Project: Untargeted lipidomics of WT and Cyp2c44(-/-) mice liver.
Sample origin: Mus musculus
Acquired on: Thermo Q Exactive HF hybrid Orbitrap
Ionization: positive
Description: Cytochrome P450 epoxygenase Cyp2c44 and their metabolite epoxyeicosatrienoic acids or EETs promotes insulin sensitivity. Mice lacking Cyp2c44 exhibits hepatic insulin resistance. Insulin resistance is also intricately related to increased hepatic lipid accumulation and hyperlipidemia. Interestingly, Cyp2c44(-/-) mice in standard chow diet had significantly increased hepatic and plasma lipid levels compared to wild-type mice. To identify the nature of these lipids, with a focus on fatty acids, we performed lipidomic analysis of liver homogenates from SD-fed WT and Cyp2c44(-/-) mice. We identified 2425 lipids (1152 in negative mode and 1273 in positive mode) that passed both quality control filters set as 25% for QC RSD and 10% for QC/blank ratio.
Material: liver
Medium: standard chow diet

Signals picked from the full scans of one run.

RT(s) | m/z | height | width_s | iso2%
377 | 1131.7544 | 4.5e6 | 4 | -
377 | 524.5807 | 3.3e6 | 6 | -
377 | 700.4562 | 2.4e6 | 5 | -
377 | 506.3585 | 1.3e6 | 7 | -
378 | 261.9292 | 1.1e6 | 5 | -
379 | 440.4089 | 7.5e6 | 8 | -
379 | 1069.7146 | 5.4e6 | 4 | 18
379 | 706.5027 | 5.2e6 | 5 | -
379 | 423.3827 | 3.2e6 | 8 | -
379 | 673.4350 | 9.6e5 | 5 | -
380 | 468.4037 | 7.6e6 | 4 | -
380 | 524.4072 | 6.7e6 | 7 | -
380 | 1145.7712 | 6.7e6 | 4 | 27
380 | 850.5946 | 3.7e6 | 4 | -
380 | 422.3984 | 3.1e6 | 4 | -
380 | 1059.2244 | 1.5e6 | 4 | -
381 | 630.3743 | 5.7e6 | 5 | -
381 | 472.3995 | 5.0e6 | 4 | -
381 | 718.3988 | 4.7e6 | 5 | -
381 | 838.5215 | 3.5e6 | 4 | -
381 | 660.3630 | 3.1e6 | 5 | -
381 | 322.2739 | 3.0e6 | 5 | -
381 | 850.5232 | 2.3e6 | 5 | -
381 | 507.4611 | 2.1e6 | 4 | -
381 | 760.4752 | 1.8e6 | 6 | -
381 | 394.3310 | 1.2e6 | 4 | -
381 | 662.4042 | 9.1e5 | 5 | -
382 | 758.4589 | 6.9e6 | 4 | -
382 | 704.4492 | 3.0e6 | 5 | -
382 | 690.4330 | 2.9e6 | 4 | -
382 | 680.4511 | 2.4e6 | 6 | -
382 | 498.4139 | 2.1e6 | 5 | -
382 | 924.5220 | 1.9e6 | 3 | -
382 | 660.4231 | 1.8e6 | 7 | -
382 | 744.4785 | 9.2e5 | 4 | -
383 | 736.4768 | 9.0e6 | 5 | 20
383 | 668.4143 | 2.7e6 | 4 | -
383 | 722.4970 | 1.7e6 | 4 | -
383 | 451.3774 | 1.5e6 | 5 | -
383 | 437.3976 | 1.1e6 | 5 | -
383 | 638.4383 | 9.8e5 | 4 | -
383 | 416.3725 | 9.3e5 | 4 | -
384 | 654.3991 | 3.9e6 | 5 | -
384 | 532.3362 | 3.1e6 | 4 | -
384 | 440.3373 | 1.4e6 | 5 | -
384 | 618.3768 | 1.2e6 | 4 | -
384 | 604.3621 | 1.2e6 | 4 | -
384 | 748.4787 | 1.1e6 | 4 | -
384 | 372.3099 | 9.4e5 | 7 | -
385 | 510.3552 | 5.7e6 | 4 | -
385 | 453.3932 | 4.2e6 | 5 | -
385 | 470.4203 | 3.8e6 | 10 | -
385 | 712.4558 | 3.2e6 | 5 | -
385 | 1005.6890 | 1.6e6 | 7 | -
385 | 770.5351 | 1.3e6 | 9 | -
385 | 495.4396 | 1.0e6 | 8 | -
385 | 592.3597 | 9.7e5 | 7 | -
386 | 1444.9551 | 6.1e6 | 3 | 40
386 | 464.3131 | 2.9e6 | 3 | -
386 | 386.3630 | 1.1e6 | 5 | -
386 | 1061.6021 | 9.3e5 | 3 | -
387 | 774.4928 | 6.4e6 | 6 | 14
387 | 664.4554 | 6.3e6 | 6 | -
387 | 442.3519 | 1.4e6 | 5 | -
387 | 510.4516 | 1.4e6 | 8 | -
389 | 690.4334 | 2.7e6 | 7 | -
389 | 630.3756 | 2.5e6 | 7 | -
389 | 672.3862 | 2.3e6 | 3 | -
389 | 900.5228 | 2.3e6 | 7 | -
389 | 634.4084 | 8.1e6 | 3 | -
389 | 463.3029 | 7.4e6 | 5 | -
389 | 481.2475 | 6.5e6 | 3 | -
389 | 419.3495 | 6.1e6 | 4 | -
389 | 786.4934 | 4.4e6 | 7 | -
389 | 638.4036 | 3.7e6 | 4 | -
389 | 393.2612 | 3.2e6 | 5 | -
389 | 658.4074 | 3.0e6 | 6 | -
389 | 379.2820 | 2.9e6 | 3 | -
389 | 475.3758 | 2.9e6 | 6 | -
389 | 822.5510 | 2.5e6 | 3 | -
389 | 662.4397 | 2.3e6 | 5 | -
389 | 552.4018 | 1.8e6 | 4 | -
389 | 489.3910 | 1.8e6 | 4 | -
389 | 875.5166 | 1.8e6 | 6 | -
389 | 520.2793 | 1.8e6 | 8 | -
389 | 810.5291 | 1.7e6 | 8 | -
389 | 388.3055 | 1.6e6 | 3 | -
389 | 453.2091 | 1.1e6 | 4 | -
389 | 395.1676 | 1.1e6 | 4 | -
389 | 469.3132 | 9.1e5 | 4 | -
390 | 550.3863 | 9.6e6 | 4 | -
390 | 666.4342 | 8.5e6 | 3 | -
390 | 652.4193 | 8.3e6 | 4 | -
390 | 798.5293 | 7.1e6 | 5 | -
390 | 796.5139 | 5.7e6 | 5 | -
390 | 576.4029 | 5.5e6 | 4 | -
390 | 750.4923 | 5.4e6 | 4 | 35
390 | 896.5676 | 4.3e6 | 5 | -
390 | 414.3941 | 4.3e6 | 3 | -
390 | 432.3318 | 4.2e6 | 4 | -
